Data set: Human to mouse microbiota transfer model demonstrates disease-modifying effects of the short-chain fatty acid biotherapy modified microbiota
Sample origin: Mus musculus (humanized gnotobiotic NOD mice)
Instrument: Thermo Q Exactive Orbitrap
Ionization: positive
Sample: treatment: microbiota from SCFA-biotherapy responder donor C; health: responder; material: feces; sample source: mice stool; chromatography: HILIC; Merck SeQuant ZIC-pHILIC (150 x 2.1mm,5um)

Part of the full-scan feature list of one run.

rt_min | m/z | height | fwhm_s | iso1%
2.74 | 141.114 | 1.3e6 | 102 | -
3.04 | 884.545 | 9.8e5 | 12 | 55
3.09 | 554.479 | 2.0e6 | 23 | 37
3.09 | 740.513 | 1.2e6 | 29 | 63
3.12 | 568.495 | 2.0e6 | 23 | -
3.12 | 658.538 | 1.8e6 | 19 | -
3.12 | 592.495 | 1.3e6 | 26 | 44
3.12 | 641.512 | 1.2e6 | 25 | -
3.14 | 613.527 | 1.2e6 | 20 | -
3.14 | 594.277 | 1.1e6 | 26 | 45
3.18 | 551.425 | 1.0e6 | 20 | -
3.18 | 575.469 | 9.6e5 | 29 | -
3.20 | 591.439 | 2.0e6 | 19 | 44
3.20 | 610.185 | 1.7e6 | 11 | 51
3.20 | 537.321 | 1.5e6 | 20 | -
3.20 | 568.427 | 1.2e6 | 33 | 55
3.20 | 730.540 | 1.2e6 | 25 | -
3.20 | 642.545 | 1.0e6 | 14 | -
3.21 | 536.167 | 3.4e6 | 15 | 48
3.21 | 595.492 | 2.7e6 | 24 | -
3.21 | 436.323 | 1.5e6 | 12 | -
3.21 | 1084.483 | 1.1e6 | 20 | -
3.21 | 797.600 | 1.0e6 | 22 | -
3.23 | 663.454 | 3.2e6 | 18 | 54
3.23 | 612.522 | 3.2e6 | 24 | -
3.23 | 473.400 | 2.7e6 | 16 | 47
3.23 | 577.483 | 2.1e6 | 20 | 32
3.23 | 912.408 | 2.0e6 | 22 | -
3.23 | 624.462 | 1.1e6 | 19 | -
3.23 | 553.483 | 1.1e6 | 20 | -
3.23 | 704.527 | 1.0e6 | 14 | 55
3.23 | 586.509 | 1.0e6 | 22 | -
3.24 | 636.557 | 3.0e6 | 19 | 48
3.24 | 635.546 | 2.0e6 | 19 | -
3.24 | 644.563 | 1.9e6 | 18 | 49
3.24 | 346.277 | 1.8e6 | 12 | -
3.24 | 610.509 | 1.5e6 | 31 | -
3.24 | 425.378 | 1.3e6 | 21 | -
3.24 | 629.520 | 1.0e6 | 18 | -
3.26 | 792.592 | 2.2e6 | 24 | -
